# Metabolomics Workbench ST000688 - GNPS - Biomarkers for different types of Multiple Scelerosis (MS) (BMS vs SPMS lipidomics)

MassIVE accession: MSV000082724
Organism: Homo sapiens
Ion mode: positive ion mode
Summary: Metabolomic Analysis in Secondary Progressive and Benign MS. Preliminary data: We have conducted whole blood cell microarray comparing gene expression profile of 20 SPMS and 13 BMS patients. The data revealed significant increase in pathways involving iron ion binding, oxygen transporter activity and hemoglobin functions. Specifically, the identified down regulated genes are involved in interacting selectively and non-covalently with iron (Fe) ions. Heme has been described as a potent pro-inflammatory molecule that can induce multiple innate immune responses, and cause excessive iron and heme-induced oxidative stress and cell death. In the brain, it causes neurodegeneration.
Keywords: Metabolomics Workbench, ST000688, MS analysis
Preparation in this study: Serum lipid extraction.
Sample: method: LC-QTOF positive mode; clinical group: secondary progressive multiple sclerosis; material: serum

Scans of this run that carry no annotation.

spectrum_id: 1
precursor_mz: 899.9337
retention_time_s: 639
264.2696|103
265.2717|208
577.5198|218
578.5198|363
579.5322|91
599.5006|142
600.5071|266
601.5171|486
602.5181|150
603.5347|226
614.5181|100
616.6306|128
617.6406|85
626.5228|174
627.5312|111
870.7577|1000
882.7561|172
883.7774|114

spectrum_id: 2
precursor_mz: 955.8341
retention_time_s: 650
287.2358|108
341.3057|98
577.5199|140
603.5333|655
605.5475|788
607.5641|453
608.5685|292
625.5197|95
626.5203|199
628.5370|115
631.5677|209
633.5808|496
634.5839|1000
653.5503|119
654.5508|301
655.5664|105
656.5671|251
938.8254|513

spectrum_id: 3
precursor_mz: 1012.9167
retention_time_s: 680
599.5070|19
601.5170|75
603.5333|21
627.5327|26
629.5513|16
685.6117|10
687.6379|11
689.6426|29
711.6275|34
713.6429|126
715.6605|156
717.6758|9
739.6730|11
741.6727|9
954.8535|17
991.8759|142
995.9011|70
1012.9265|1000

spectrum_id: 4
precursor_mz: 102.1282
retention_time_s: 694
57.0722|25
58.0674|313
60.0469|199
60.0838|508
72.0828|45
74.0983|171
102.1291|1000

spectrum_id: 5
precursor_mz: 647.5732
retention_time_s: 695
145.0992|6
161.1305|8
163.1468|7
187.1477|5
189.1619|7
201.1629|7
241.1953|6
325.2833|8
497.4292|5
523.4451|7
527.9315|5
539.4831|5
587.7312|7
645.4855|11
645.5286|6
647.5745|1000

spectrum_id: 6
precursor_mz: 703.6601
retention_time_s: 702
184.0725|126
247.2400|6
265.2500|9
685.4468|7
703.6593|1000

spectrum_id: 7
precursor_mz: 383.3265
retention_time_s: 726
301.1410|1000
383.3308|984

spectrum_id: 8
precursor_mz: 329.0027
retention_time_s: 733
98.9842|1000
102.1279|94
174.9916|453
176.9881|250
247.0058|68
250.9991|202
252.9971|419
262.9806|93
268.2639|44
329.0065|803
